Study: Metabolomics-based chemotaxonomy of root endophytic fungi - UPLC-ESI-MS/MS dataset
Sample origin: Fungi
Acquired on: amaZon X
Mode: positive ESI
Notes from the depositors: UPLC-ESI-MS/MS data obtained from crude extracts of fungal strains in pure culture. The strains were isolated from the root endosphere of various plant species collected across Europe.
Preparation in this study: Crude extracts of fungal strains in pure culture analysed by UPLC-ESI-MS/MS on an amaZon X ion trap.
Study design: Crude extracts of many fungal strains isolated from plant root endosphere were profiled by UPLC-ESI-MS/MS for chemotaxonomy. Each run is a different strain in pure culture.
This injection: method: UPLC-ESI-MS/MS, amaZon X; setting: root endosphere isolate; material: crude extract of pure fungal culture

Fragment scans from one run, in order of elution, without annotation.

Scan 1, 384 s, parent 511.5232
{"MZ": [493.2233, 495.1340, 494.1441, 467.1429, 475.1426, 492.1452, 371.0879, 281.9281, 303.1315, 449.1440, 379.0934, 468.0768, 476.2284, 420.0491], "height": [9999, 9018, 7987, 7406, 6816, 4851, 4536, 4082, 3828, 3498, 3366, 3093, 3059, 3047]}

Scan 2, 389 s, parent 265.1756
{"MZ": [203.0719, 247.0348, 245.0710, 139.0587, 245.9904, 191.1230, 248.1501, 204.0587, 227.0625, 176.9955, 219.1094, 187.1213, 175.0526, 217.1269], "height": [9999, 7973, 1321, 939, 938, 711, 598, 579, 559, 538, 471, 455, 451, 427]}

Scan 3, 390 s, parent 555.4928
{"MZ": [537.2284, 536.1412, 538.1846, 511.1497, 535.2448, 300.0832, 539.1689, 277.0519, 519.2251, 510.1219, 497.1579, 521.2112, 536.2632, 449.2153], "height": [9999, 6620, 4150, 3650, 3464, 3049, 2400, 2396, 1855, 1827, 1763, 1741, 1300, 1172]}

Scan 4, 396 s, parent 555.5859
{"MZ": [537.1996, 538.2222, 536.1595, 539.1827, 510.9982, 536.9274, 467.1794, 495.2497, 511.2939, 395.7509, 372.1104, 423.0737, 524.0193, 207.1129], "height": [9999, 7719, 7148, 4194, 3714, 3125, 3064, 2604, 2511, 1972, 1857, 1857, 1765, 1642]}

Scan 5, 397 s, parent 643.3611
{"MZ": [624.2521, 623.2234, 599.2585, 625.0786, 625.3488, 606.2048, 626.3881, 385.0807, 555.3145, 626.0693, 277.1653, 605.1885, 607.3183, 600.2858], "height": [9999, 6878, 6728, 3981, 3470, 3120, 2414, 2280, 2230, 2229, 2223, 1786, 1769, 1758]}

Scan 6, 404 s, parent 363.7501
{"MZ": [345.1473, 327.1388, 344.1438, 347.0869, 309.1720, 346.0926, 281.0984, 269.0170, 187.1518, 189.1342, 147.0766, 213.1092, 328.1112, 201.1031], "height": [9999, 3366, 1632, 1533, 1376, 1252, 1168, 929, 926, 913, 873, 844, 839, 734]}

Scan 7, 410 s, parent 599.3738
{"MZ": [555.1631, 581.1570, 580.3232, 405.1116, 511.1610, 589.1147, 583.1291, 555.3657, 579.2850, 580.0906, 567.2273, 448.9923, 512.2299, 331.0721], "height": [9999, 7716, 6453, 3285, 3214, 2581, 2549, 2485, 2261, 2247, 2214, 2180, 2099, 2085]}

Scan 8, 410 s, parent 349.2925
{"MZ": [331.1784, 329.1773, 330.1617, 311.1246, 313.1091, 332.1722, 287.1667, 231.1462, 221.1004, 293.1840, 189.0323, 312.1613, 237.0663, 199.1001], "height": [9999, 7128, 2196, 2044, 1669, 1271, 887, 868, 863, 726, 592, 590, 553, 514]}

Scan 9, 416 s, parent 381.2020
{"MZ": [327.1415, 363.1137, 345.1782, 309.1540, 221.1011, 328.1651, 229.1205, 361.1878, 223.1152, 203.0732, 201.0986, 346.1611, 364.1528, 247.0574], "height": [9999, 7621, 7441, 4841, 2326, 2308, 2097, 2023, 1891, 1824, 1662, 1510, 1412, 1373]}

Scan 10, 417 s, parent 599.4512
{"MZ": [581.2704, 580.0612, 555.1523, 480.1603, 511.2180, 563.2683, 449.2401, 582.2477, 579.2264, 212.9883, 351.1724, 582.9915, 347.1744, 580.1924], "height": [9999, 6524, 3859, 3740, 3593, 3571, 3224, 2964, 2716, 2656, 2634, 2627, 2373, 2347]}

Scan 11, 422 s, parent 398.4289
{"MZ": [379.1928, 253.1109, 327.1969, 159.1040, 380.2382, 382.2664, 157.0328, 383.2999, 363.1385, 381.1049, 329.0525, 368.1987, 152.9848, 158.0299], "height": [9999, 8695, 7753, 4416, 3347, 3095, 3054, 2700, 2600, 2534, 2529, 2403, 2398, 2309]}

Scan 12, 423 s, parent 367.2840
{"MZ": [349.1493, 331.1520, 221.0917, 347.1482, 313.1398, 203.1150, 295.2270, 350.1547, 332.2226, 267.0638, 329.2068, 348.1402, 233.1174, 251.1284], "height": [9999, 8651, 6103, 5312, 2785, 2658, 2597, 2254, 1999, 1755, 1606, 1485, 1407, 1268]}

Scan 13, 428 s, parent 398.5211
{"MZ": [379.1371, 381.1158, 380.2049, 361.2141, 388.1723, 327.1862, 363.0776, 345.1853, 388.6985, 343.0823, 142.1657, 351.1982, 200.9889, 382.1894], "height": [9999, 8027, 4296, 4162, 3547, 2910, 2228, 1944, 1554, 1551, 1457, 1241, 1222, 1175]}

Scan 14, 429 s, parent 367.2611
{"MZ": [347.1447, 349.2085, 329.1592, 331.2002, 348.1556, 275.1671, 311.1481, 137.0859, 350.2021, 221.0828, 330.1642, 293.2103, 257.1513, 313.2121], "height": [9999, 9940, 3444, 2502, 1892, 1836, 1348, 1048, 1023, 1020, 909, 861, 798, 767]}

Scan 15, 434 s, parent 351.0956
{"MZ": [277.1686, 331.1140, 241.1334, 259.1425, 333.2269, 175.1161, 161.0745, 231.1911, 185.0718, 157.0735, 278.1672, 179.1189, 163.1402, 147.0601], "height": [9999, 5205, 4304, 3471, 3430, 2795, 2617, 2136, 1948, 1926, 1805, 1774, 1693, 1638]}

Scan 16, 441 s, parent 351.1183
{"MZ": [331.1499, 332.1472, 277.1401, 333.1229, 259.1941, 313.1762, 175.1386, 241.1128, 161.0695, 315.2302, 221.0313, 251.0872, 334.1562, 231.1746], "height": [9999, 1975, 1883, 1883, 1257, 1116, 934, 885, 725, 677, 620, 602, 589, 579]}

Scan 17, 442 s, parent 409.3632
{"MZ": [391.1914, 392.1738, 390.2203, 389.2908, 399.1693, 373.1526, 364.1209], "height": [9999, 1900, 1111, 1009, 693, 649, 530]}

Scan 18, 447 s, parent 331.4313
{"MZ": [313.1614, 295.1648, 207.1159, 314.1312, 221.0866, 277.1715, 235.1044, 189.1718, 275.1285, 271.1396, 296.0622, 201.1288, 203.1045, 191.1463], "height": [9999, 6972, 1936, 1900, 1802, 1610, 1531, 1332, 1162, 1017, 946, 872, 863, 816]}

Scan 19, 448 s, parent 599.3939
{"MZ": [555.2216, 581.2440, 582.0419, 493.1731, 579.0991, 553.1671, 580.1129, 545.2002, 582.4291, 467.2567, 518.5533, 583.3271, 461.3348, 335.1594], "height": [9999, 8294, 5887, 3569, 3357, 3307, 3196, 3101, 2967, 2951, 2901, 2621, 2506, 2501]}

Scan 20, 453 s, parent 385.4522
{"MZ": [367.2258, 368.2473, 349.2177, 339.2082, 321.2506, 231.0955, 337.2276, 350.2237, 369.1674, 215.1746], "height": [9999, 2529, 1864, 1165, 837, 708, 693, 692, 649, 481]}

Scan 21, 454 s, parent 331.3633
{"MZ": [313.1638, 295.2122, 312.1778, 207.0977, 221.0445, 223.1182, 311.1497, 285.2278, 237.1581, 235.1092, 257.1432, 215.0881, 277.1869, 271.1378], "height": [9999, 3911, 2990, 2479, 1756, 1506, 1172, 1157, 1150, 1080, 1041, 989, 953, 929]}

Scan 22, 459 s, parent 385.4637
{"MZ": [367.2055, 357.2719, 368.2184, 339.2302, 189.0853, 349.2327, 161.1491, 340.2352, 358.2165], "height": [9999, 2700, 2116, 1871, 915, 776, 599, 575, 501]}

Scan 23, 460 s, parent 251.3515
{"MZ": [233.1123, 215.1453, 149.1092, 139.0455, 191.1778, 167.0749, 163.0616, 135.0599, 195.0915, 153.0504, 131.0502, 137.1664, 187.0916, 181.0932], "height": [9999, 8520, 3982, 3293, 2710, 2408, 1903, 1747, 1654, 1535, 1465, 1267, 1245, 1064]}

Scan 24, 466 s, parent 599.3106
{"MZ": [319.0841, 555.2585, 581.3038, 556.2781, 582.2467, 580.2315, 583.1569, 313.1304, 511.2624, 557.2631, 512.3037, 563.2013, 546.2941, 311.9964], "height": [9999, 5903, 3411, 3247, 2537, 1839, 1776, 1725, 1709, 1535, 1485, 1439, 1386, 1280]}

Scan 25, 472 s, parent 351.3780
{"MZ": [259.1534, 241.1670, 217.1734, 175.1513, 333.1540, 129.0933, 171.0860, 242.1440, 231.1768, 260.1600, 277.1907, 147.1163, 157.1024, 161.0836], "height": [9999, 6869, 3674, 2468, 2450, 2345, 1953, 1789, 1688, 1640, 1550, 1132, 1132, 1096]}

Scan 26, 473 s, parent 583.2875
{"MZ": [303.1127, 564.1674, 304.1030, 565.1226, 566.2424, 537.1459, 566.0300, 407.1795, 567.1375, 290.0385, 572.4003, 351.1327, 333.9756, 510.2475], "height": [9999, 1377, 1276, 1116, 1067, 784, 724, 695, 606, 577, 565, 556, 528, 507]}

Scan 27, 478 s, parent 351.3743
{"MZ": [333.1313, 217.1266, 259.1945, 315.1961, 241.1793, 175.1097, 297.1542, 231.1376, 199.0856, 159.1175, 189.1384, 171.0592, 129.0814, 334.1328], "height": [9999, 7758, 4567, 2514, 2306, 2207, 1273, 1168, 960, 937, 903, 829, 774, 763]}

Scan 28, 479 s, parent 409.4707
{"MZ": [391.2424, 390.2306, 372.1383, 392.3234, 269.1378, 373.0797, 399.1703, 295.0928, 324.2323, 363.3298, 377.1710, 295.2784, 339.0227, 375.1853], "height": [9999, 5151, 4570, 3164, 2763, 2558, 2318, 2186, 1944, 1556, 1415, 1372, 1296, 1160]}

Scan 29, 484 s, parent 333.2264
{"MZ": [315.1536, 175.0971, 297.1405, 313.1741, 217.1216, 201.0969, 219.0278, 199.0914, 279.1165, 237.0577, 269.1668, 273.0836, 295.1224, 159.0769], "height": [9999, 6000, 5644, 5341, 4863, 2131, 1629, 1627, 1590, 1525, 1479, 1333, 1233, 1150]}

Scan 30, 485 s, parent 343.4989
{"MZ": [240.1813, 325.1497, 241.1527, 327.1285, 211.0057], "height": [9999, 2037, 1023, 659, 435]}

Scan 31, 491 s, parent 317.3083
{"MZ": [299.1519, 281.1696, 221.0262, 175.0866, 177.1389, 263.1213, 300.1923, 253.1281, 282.1490, 239.1727, 185.1376, 203.0474, 163.1128, 173.1240], "height": [9999, 7524, 2086, 1896, 1763, 1671, 1474, 1387, 1286, 1271, 1227, 1119, 1095, 1060]}

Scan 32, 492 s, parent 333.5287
{"MZ": [315.1428, 297.0977, 175.1333, 217.0975, 314.1320, 279.1766, 201.1003, 269.0547, 251.1059, 316.1001, 219.0701, 209.0232, 199.2158, 145.0788], "height": [9999, 4038, 3493, 2293, 1887, 1627, 1398, 1327, 1091, 900, 896, 893, 818, 816]}

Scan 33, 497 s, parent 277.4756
{"MZ": [259.1663, 241.1396, 217.1232, 207.0863, 221.1275, 171.1157, 175.1056, 121.1081, 189.0989, 231.1699, 147.0892, 260.2041, 193.1206, 161.1131], "height": [9999, 8451, 5737, 4665, 2602, 2455, 2440, 2226, 2152, 2062, 1963, 1961, 1913, 1907]}

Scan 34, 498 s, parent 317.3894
{"MZ": [299.1680, 281.1320, 175.1786, 185.0456, 220.9517, 263.1281, 253.0699, 201.1515, 177.0132, 282.1148, 199.0815, 300.1416, 298.0848, 257.0632], "height": [9999, 6313, 2380, 2185, 2079, 1866, 1656, 1493, 1343, 1291, 1260, 1246, 1164, 1155]}

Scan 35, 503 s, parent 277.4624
{"MZ": [259.1608, 241.1884, 217.1852, 207.1393, 221.1136, 175.1131, 149.1188, 189.0725, 161.1208, 231.1434, 193.0852, 121.0934, 147.1156, 135.0586], "height": [9999, 6904, 5341, 4758, 3308, 2739, 2734, 2448, 2186, 2079, 1853, 1778, 1727, 1722]}

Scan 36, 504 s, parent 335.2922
{"MZ": [317.1622, 177.1473, 315.1551, 299.1640, 175.1012, 201.1827, 219.1507, 318.2097, 203.1493, 243.0845, 121.0541, 239.0920, 187.1375, 129.0358], "height": [9999, 5151, 3759, 2512, 2376, 2204, 1971, 1636, 1633, 1401, 1272, 1181, 1110, 981]}

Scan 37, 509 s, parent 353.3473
{"MZ": [261.1853, 243.1858, 335.2050, 333.1701, 177.1166, 334.1944, 262.2352, 173.1349, 279.1388, 159.0717, 244.1859, 149.0769, 145.0493, 219.1330], "height": [9999, 6323, 2595, 1808, 1289, 1170, 1135, 1119, 1095, 1080, 934, 867, 771, 757]}

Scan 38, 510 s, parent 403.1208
{"MZ": [385.1564, 383.1623, 367.2305, 386.1754, 371.1839, 192.9653, 201.1551, 349.1954, 329.1270], "height": [9999, 3596, 2668, 2505, 1472, 901, 690, 663, 584]}

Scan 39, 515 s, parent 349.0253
{"MZ": [331.1754, 313.1452, 329.1459, 295.1916, 311.1337, 189.0885, 175.1446, 217.0888, 253.1506, 199.1115, 285.1749, 330.0966, 221.0637, 215.1281], "height": [9999, 4824, 4118, 2021, 2007, 1626, 977, 976, 921, 849, 834, 818, 813, 795]}

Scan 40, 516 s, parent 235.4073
{"MZ": [159.1005, 203.0820, 175.0692, 189.1015, 191.0849, 185.0577, 147.1230, 176.0762, 207.0920, 157.1225, 217.1244, 193.0862, 131.0610, 133.0983], "height": [9999, 9462, 8183, 7797, 7592, 6269, 4802, 4328, 3684, 3547, 2800, 2191, 1916, 1730]}

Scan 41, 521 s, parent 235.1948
{"MZ": [215.1439, 175.1318, 159.1040, 189.1430, 203.0618, 191.0765, 185.0819, 149.0783, 131.0755, 157.0695, 147.0787, 176.1190, 151.0949, 216.1298], "height": [9999, 4968, 4631, 3393, 3264, 2925, 2546, 2424, 1651, 1651, 1622, 1601, 1374, 1199]}

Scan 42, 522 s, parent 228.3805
{"MZ": [209.2310, 208.0641, 210.1624, 199.1753, 181.1160, 145.0839], "height": [9999, 8261, 7201, 6977, 2768, 2359]}

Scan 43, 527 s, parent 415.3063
{"MZ": [119.1083, 295.0253, 397.0926, 133.0587, 120.0730, 276.9969, 279.0854, 246.9616, 398.1779, 126.9991, 278.1136, 258.9912], "height": [9999, 2663, 1728, 1439, 1383, 1047, 867, 811, 729, 632, 501, 419]}

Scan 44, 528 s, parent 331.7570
{"MZ": [313.1615, 285.1656, 295.1617, 201.1160, 314.1855, 267.0891, 199.1480, 249.1468, 217.0707, 241.1494, 189.0500, 191.1123, 175.1046, 223.0208], "height": [9999, 2334, 1763, 1485, 1446, 1359, 1102, 882, 754, 705, 650, 619, 591, 573]}

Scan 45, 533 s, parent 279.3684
{"MZ": [243.1814, 261.1395, 167.0770, 149.0686, 163.0879, 181.1034, 219.2049, 131.0719, 177.1445, 165.1607, 153.1199, 244.2161, 161.1026, 135.1087], "height": [9999, 8061, 3166, 3015, 2273, 2124, 2020, 1860, 1784, 1719, 1614, 1614, 1477, 1426]}

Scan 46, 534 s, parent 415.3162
{"MZ": [119.0545, 295.0944, 397.1801, 133.0450, 383.1159, 396.1030, 247.0166, 347.1679, 398.1030, 385.1288, 328.0764, 365.1031, 396.3246, 377.2528], "height": [9999, 3757, 2583, 2168, 2147, 1852, 1540, 1155, 1132, 1039, 952, 887, 857, 840]}

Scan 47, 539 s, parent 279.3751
{"MZ": [243.2359, 261.1724, 163.1199, 219.1379, 135.1192, 181.1015, 149.1054, 147.1115, 259.1863, 151.1106, 145.0763, 195.1201, 167.0508, 121.1264], "height": [9999, 8002, 3906, 3269, 3132, 3130, 3112, 3100, 2900, 2810, 2507, 2425, 2292, 2226]}

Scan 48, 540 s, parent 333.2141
{"MZ": [315.1602, 313.1733, 175.1367, 295.1724, 297.1436, 201.0961, 217.1020, 314.1780, 316.1273, 237.0845, 221.0764, 119.1096, 189.1162, 191.1500], "height": [9999, 7465, 6220, 2512, 2326, 1948, 1688, 1640, 1449, 1194, 1069, 984, 965, 965]}

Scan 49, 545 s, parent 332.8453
{"MZ": [315.1664, 313.1409, 175.1177, 295.1604, 189.1193, 316.1381, 191.1461, 314.1974, 217.1285, 251.1060, 287.2058, 297.1376, 237.0785, 285.1458], "height": [9999, 5341, 1682, 1330, 1041, 1031, 909, 866, 796, 765, 746, 696, 640, 635]}

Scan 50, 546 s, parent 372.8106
{"MZ": [355.1637, 268.2427, 356.1522, 353.1350, 269.2306], "height": [9999, 7939, 2095, 1503, 1299]}

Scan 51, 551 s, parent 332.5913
{"MZ": [315.1448, 313.1653, 175.1391, 215.0669, 285.1630, 295.1644, 297.1511, 189.1709, 314.2063, 201.0869, 251.1037, 119.0768, 223.0837, 199.1075], "height": [9999, 5302, 2074, 1571, 1164, 1095, 1031, 1004, 980, 979, 958, 803, 723, 707]}

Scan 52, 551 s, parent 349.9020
{"MZ": [313.1681, 331.1787, 295.1475, 221.1002, 303.1640, 189.1556, 203.0941, 314.1727, 185.0916, 211.1263, 296.1827, 333.1459, 191.1091, 332.1725], "height": [9999, 9091, 6152, 3894, 2348, 2207, 2151, 2090, 1937, 1849, 1797, 1742, 1720, 1437]}

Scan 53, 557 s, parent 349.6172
{"MZ": [331.1514, 303.1686, 313.1473, 332.1658, 175.1481, 285.1719, 235.1138, 201.1176, 295.1802, 267.0995, 203.0749], "height": [9999, 3271, 2326, 1164, 763, 758, 699, 643, 450, 426, 411]}

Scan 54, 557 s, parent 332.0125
{"MZ": [313.1331, 285.1437, 315.1553, 314.1527, 199.1022, 201.1515, 295.1441, 303.1553, 267.1425, 145.1170, 217.1305, 249.1301, 175.1261, 241.1482], "height": [9999, 4292, 2602, 2430, 1897, 1838, 1636, 1384, 1343, 1333, 1280, 1095, 1042, 1025]}

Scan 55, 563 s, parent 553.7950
{"MZ": [517.3504, 535.3386, 518.3934, 399.3067, 277.1354, 536.3132, 425.3300, 400.3251, 397.3222, 419.2832, 499.4113, 447.2871, 439.3995, 411.3283], "height": [9999, 7563, 6962, 4462, 2442, 2254, 2225, 1776, 1671, 1638, 1638, 1326, 1254, 1232]}

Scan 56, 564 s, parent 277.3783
{"MZ": [259.1874, 241.1558, 217.1776, 207.0904, 189.1114, 221.0686, 149.0334, 231.1328, 171.1313, 175.0437, 161.0956, 193.0786, 242.1438, 147.1222], "height": [9999, 9857, 5912, 4921, 3252, 2510, 1755, 1755, 1716, 1699, 1677, 1572, 1565, 1512]}

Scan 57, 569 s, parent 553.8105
{"MZ": [535.2376, 534.2487, 511.2481, 517.2596, 537.2190, 399.2961, 518.3106, 499.5010, 536.1840, 536.3883, 277.2284, 467.1657, 319.2513, 311.1283], "height": [9999, 5268, 3259, 3015, 2925, 2350, 1789, 1604, 1446, 1446, 1384, 1365, 1311, 1137]}

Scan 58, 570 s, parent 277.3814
{"MZ": [241.1213, 259.1606, 217.1772, 207.0440, 193.0530, 175.1257, 189.1212, 137.0624, 121.1003, 231.1294, 147.1008, 185.1315, 135.1173, 149.1010], "height": [9999, 9472, 3950, 3398, 2568, 2326, 2307, 2267, 2164, 2135, 2118, 2066, 1677, 1594]}

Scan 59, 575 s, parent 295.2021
{"MZ": [277.1889, 137.0777, 275.1834, 259.1585, 241.1762, 276.1795, 165.1137, 167.1692, 149.1029, 109.0828, 257.1452, 147.1152, 131.1035, 247.1346], "height": [9999, 3808, 3481, 1894, 1732, 1510, 1434, 1196, 834, 746, 728, 723, 688, 672]}

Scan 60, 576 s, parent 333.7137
{"MZ": [315.1298, 297.1216, 273.1254, 279.1129, 215.2018, 269.1609, 233.1157, 201.1123, 175.0779, 317.1582, 159.1025, 251.1303, 261.1612, 316.1061], "height": [9999, 5190, 2910, 2331, 1853, 1280, 1254, 1191, 1189, 1123, 1110, 1105, 1086, 1074]}

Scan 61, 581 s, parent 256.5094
{"MZ": [130.1719, 237.1406, 219.1323, 149.1088, 157.1329, 220.1819, 153.1562, 123.1514, 198.9904, 197.9594, 197.1469, 109.0748, 129.1158, 162.9589], "height": [9999, 9345, 6552, 6010, 3589, 3540, 3069, 2795, 2353, 2007, 1950, 1717, 1673, 1648]}

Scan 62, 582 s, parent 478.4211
{"MZ": [337.2497, 338.2664, 460.2433], "height": [9999, 1971, 1044]}

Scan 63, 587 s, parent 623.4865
{"MZ": [423.1735, 551.1990, 569.2007, 369.0874, 495.2221, 477.1681, 441.1819, 552.1751, 570.1160, 424.1889, 315.1348, 333.1146, 477.3250, 605.2555], "height": [9999, 7870, 6454, 4487, 4477, 3767, 2386, 1954, 1833, 1725, 1490, 1203, 1013, 1004]}

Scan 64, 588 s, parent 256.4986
{"MZ": [237.0859, 208.9571, 219.1377, 213.0188, 211.1464, 171.0333, 201.0859, 199.0493, 203.0842, 231.9912, 238.0840, 239.2402, 161.1156, 247.0216], "height": [9999, 5361, 4604, 4265, 4111, 3564, 2876, 2512, 2127, 1592, 1537, 1455, 1302, 1254]}

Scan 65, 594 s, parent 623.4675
{"MZ": [607.3494, 423.1442, 551.1738, 604.3234, 605.3401, 333.1490, 315.1822, 569.1547, 606.2904, 495.1605, 369.0940, 553.1371, 587.2239, 447.1841], "height": [9999, 9267, 7934, 6386, 5385, 5302, 4375, 4248, 2734, 2541, 2413, 1844, 1842, 1814]}

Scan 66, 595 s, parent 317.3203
{"MZ": [299.1422, 281.1418, 221.0915, 300.1744, 185.0832, 263.1494, 177.1507, 203.1331, 282.1348, 253.1580, 175.1066, 225.0914, 157.0561, 251.1610], "height": [9999, 7363, 2553, 2085, 2029, 2001, 1955, 1782, 1771, 1551, 1478, 1379, 1208, 1174]}

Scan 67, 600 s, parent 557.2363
{"MZ": [279.2157, 539.4240, 403.3684, 521.3733, 261.1603, 280.1937, 243.1415, 522.3949, 540.3566, 555.2921, 404.2668, 443.4299, 429.3869, 219.1469], "height": [9999, 5961, 5043, 3374, 2107, 1832, 1639, 1474, 1467, 856, 795, 749, 679, 623]}

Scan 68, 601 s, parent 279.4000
{"MZ": [261.1696, 243.1584, 219.1854, 149.0952, 262.1844, 135.0848, 177.1310, 181.0782, 167.0599, 163.1136, 244.1496, 153.0720, 131.0981, 187.1355], "height": [9999, 9438, 2169, 2153, 1608, 1603, 1520, 1494, 1428, 1245, 1205, 1178, 1158, 1105]}

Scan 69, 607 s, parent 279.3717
{"MZ": [261.1603, 243.1712, 219.1403, 149.1093, 167.0705, 177.1184, 121.0780, 259.1429, 163.1129, 153.0211, 173.0979, 135.1377, 209.1232, 179.0798], "height": [9999, 9013, 3340, 2676, 2012, 1960, 1816, 1672, 1658, 1638, 1616, 1509, 1255, 1211]}

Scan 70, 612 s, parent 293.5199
{"MZ": [275.1751, 137.0618, 165.0924, 109.1189, 257.1251, 276.1940, 239.1430, 173.0789, 191.1147, 147.1220, 138.0890, 215.1474, 163.0995, 187.0858], "height": [9999, 8495, 5576, 2759, 2488, 1710, 1251, 1025, 963, 814, 810, 796, 724, 694]}

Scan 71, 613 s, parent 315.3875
{"MZ": [279.1351, 295.1837, 278.3057, 297.1144, 296.2171, 197.0964, 280.1657, 297.2998, 255.2088, 271.0351, 252.0671, 185.0774, 277.2488, 251.2064], "height": [9999, 9228, 3894, 3877, 3415, 2732, 2624, 2610, 2531, 2468, 2412, 2386, 2373, 1937]}

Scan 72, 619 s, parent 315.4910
{"MZ": [251.1069, 273.1041, 297.1343, 225.0701, 279.1001, 269.1688, 185.0842, 199.1436, 227.1521, 157.0522, 183.0960, 287.1413, 195.0465, 197.0476], "height": [9999, 8632, 7904, 7763, 6987, 6733, 5561, 3977, 3676, 2954, 2912, 2707, 2336, 2162]}

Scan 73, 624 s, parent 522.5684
{"MZ": [184.0708, 504.3058, 505.3178, 317.1330], "height": [9999, 8925, 2453, 738]}

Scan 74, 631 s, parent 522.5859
{"MZ": [184.0180, 504.2965, 505.2867, 503.2614, 317.1620, 478.2599, 409.1953, 185.0546, 315.1397, 477.1917, 355.0692, 449.2950, 411.2903, 165.9840], "height": [9999, 8954, 3476, 1492, 956, 937, 912, 846, 641, 557, 497, 480, 470, 416]}

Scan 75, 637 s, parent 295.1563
{"MZ": [277.1787, 167.1242, 137.0582, 241.1865, 259.1958, 278.2002, 165.1034, 217.1733], "height": [9999, 1482, 1262, 1163, 1065, 983, 580, 421]}

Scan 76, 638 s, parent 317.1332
{"MZ": [251.1053, 297.1285, 199.0428, 273.0909, 209.0506, 185.0659, 225.1041, 269.1609, 233.1331, 227.1604, 252.1494, 299.3361, 259.1752, 228.0521], "height": [9999, 6235, 5981, 4914, 4274, 4221, 3833, 3415, 2983, 2927, 2175, 1988, 1900, 1833]}

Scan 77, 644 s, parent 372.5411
{"MZ": [300.2511, 116.1112, 282.2548, 354.2907, 355.3081, 301.1976, 283.2705, 117.1232, 336.3594, 265.0218, 265.2583], "height": [9999, 9203, 5258, 3977, 2037, 1636, 718, 705, 591, 527, 442]}

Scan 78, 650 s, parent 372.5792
{"MZ": [283.2160, 300.2632, 116.1431, 282.2660, 354.3281, 353.2589, 310.2998, 284.3057, 355.2716, 301.2683, 311.3687, 315.0554, 336.2406, 275.0862], "height": [9999, 6220, 5209, 4233, 3850, 3376, 2944, 2112, 1225, 1000, 894, 823, 768, 657]}

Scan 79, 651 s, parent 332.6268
{"MZ": [240.2392, 313.1590, 296.2801, 314.2100, 295.1898, 315.1990, 241.2807, 277.1743, 285.0739, 237.0083, 250.9697, 297.3399, 161.1029, 189.1266], "height": [9999, 6557, 1983, 1456, 1376, 1101, 970, 778, 610, 590, 496, 480, 415, 414]}

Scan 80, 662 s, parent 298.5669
{"MZ": [279.2014, 237.1272, 280.2216, 261.1507, 219.1432, 282.3287, 238.1758, 263.1259, 261.3014, 169.9905, 243.1004, 260.8662, 253.1468, 187.2092], "height": [9999, 3535, 1642, 1368, 1256, 1121, 975, 785, 776, 622, 585, 542, 534, 533]}

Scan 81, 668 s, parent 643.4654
{"MZ": [625.3207, 626.3243, 623.3525, 624.3264, 331.1982, 599.2125, 349.1437, 627.4261, 333.2649, 607.4003, 627.2163, 562.4634, 396.1171, 315.1189], "height": [9999, 3879, 3007, 2649, 2398, 1835, 1786, 1588, 1500, 1302, 835, 755, 707, 706]}

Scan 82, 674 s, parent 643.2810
{"MZ": [623.3319, 625.3642, 624.2635, 626.3409, 331.1803, 349.1650, 333.1836, 627.3292, 607.3324, 599.3078, 556.2684, 315.2156, 594.3676, 351.1286], "height": [9999, 8532, 4266, 3918, 3468, 2719, 2696, 2511, 1847, 1722, 1573, 1211, 1155, 818]}

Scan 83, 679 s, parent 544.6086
{"MZ": [377.2997, 411.2788, 393.2935, 378.3004, 269.1403, 365.2581, 375.2449, 267.1848, 412.3694, 394.2468, 175.0554, 270.1880, 287.1691, 510.3310], "height": [9999, 4995, 3242, 2363, 1815, 1554, 1254, 859, 716, 685, 536, 508, 473, 466]}

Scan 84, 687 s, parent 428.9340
{"MZ": [409.2563, 303.2188, 410.1965, 185.0103, 391.2101, 285.1107, 267.2323, 131.0431, 327.1360, 239.1796, 311.2428, 367.0623, 198.9912, 147.0519], "height": [9999, 3410, 3271, 3125, 2741, 2492, 2342, 1876, 1876, 1745, 1721, 1708, 1658, 1584]}

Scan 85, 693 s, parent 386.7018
{"MZ": [369.2329, 341.2377, 149.1275, 181.0866, 359.2554, 323.2443, 370.2034, 283.1810, 163.0764, 351.0880, 177.1430, 324.3358, 351.3146, 342.2877], "height": [9999, 6713, 5483, 3879, 3545, 2700, 2529, 2297, 2142, 2119, 1686, 1506, 1477, 1449]}

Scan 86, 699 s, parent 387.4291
{"MZ": [369.2452, 359.2381, 341.2017, 323.2383, 351.2326, 163.0895, 149.1156, 181.1287, 299.2591, 325.1938, 370.2181, 283.1828, 285.2071, 161.1277], "height": [9999, 3913, 3510, 3244, 2995, 2286, 2001, 1732, 1549, 1501, 1297, 1055, 1047, 1011]}

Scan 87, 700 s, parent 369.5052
{"MZ": [351.2187, 323.2754, 352.2186, 324.2687, 259.1486, 350.1894, 145.1105, 177.1615, 313.1936, 333.2937, 281.0061, 325.1499, 340.9991, 159.0588], "height": [9999, 7411, 2656, 2106, 2097, 1691, 1658, 1517, 1004, 981, 941, 836, 831, 762]}

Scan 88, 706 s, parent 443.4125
{"MZ": [425.2686, 301.1163, 397.2135, 351.1145, 426.2159, 407.2027, 283.1160, 398.2335, 423.2525, 351.6516, 302.2106, 210.1012, 379.2955, 355.1824], "height": [9999, 4292, 2729, 2632, 2431, 2223, 1606, 1028, 974, 904, 882, 779, 745, 743]}

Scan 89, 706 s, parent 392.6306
{"MZ": [172.0721, 267.1202, 159.0943, 145.1311, 186.0935, 174.0917, 373.2745, 251.0886, 146.1150, 268.1518, 252.1381, 201.1089, 133.1170, 249.1041], "height": [9999, 6869, 6689, 5483, 5473, 4780, 4765, 4328, 4089, 4072, 4035, 3444, 3383, 3195]}

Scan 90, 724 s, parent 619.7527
{"MZ": [600.2709, 601.3693, 602.4675, 575.3142, 583.2240, 587.1433, 584.3317, 273.2032, 502.2428, 249.2081, 586.5052, 295.2648, 418.3055, 473.1928], "height": [9999, 9880, 4922, 4522, 3377, 3021, 2765, 2296, 2284, 2257, 2170, 2101, 2064, 2019]}

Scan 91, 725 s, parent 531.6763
{"MZ": [443.3033, 349.0210, 283.1782, 515.3032, 444.3655, 487.3109, 361.1156, 382.4280, 358.2444, 346.6763, 469.5203, 354.9589, 260.0203, 471.2082], "height": [9999, 9540, 9301, 8422, 7143, 5014, 3186, 3122, 2656, 2289, 2275, 2097, 1888, 1328]}
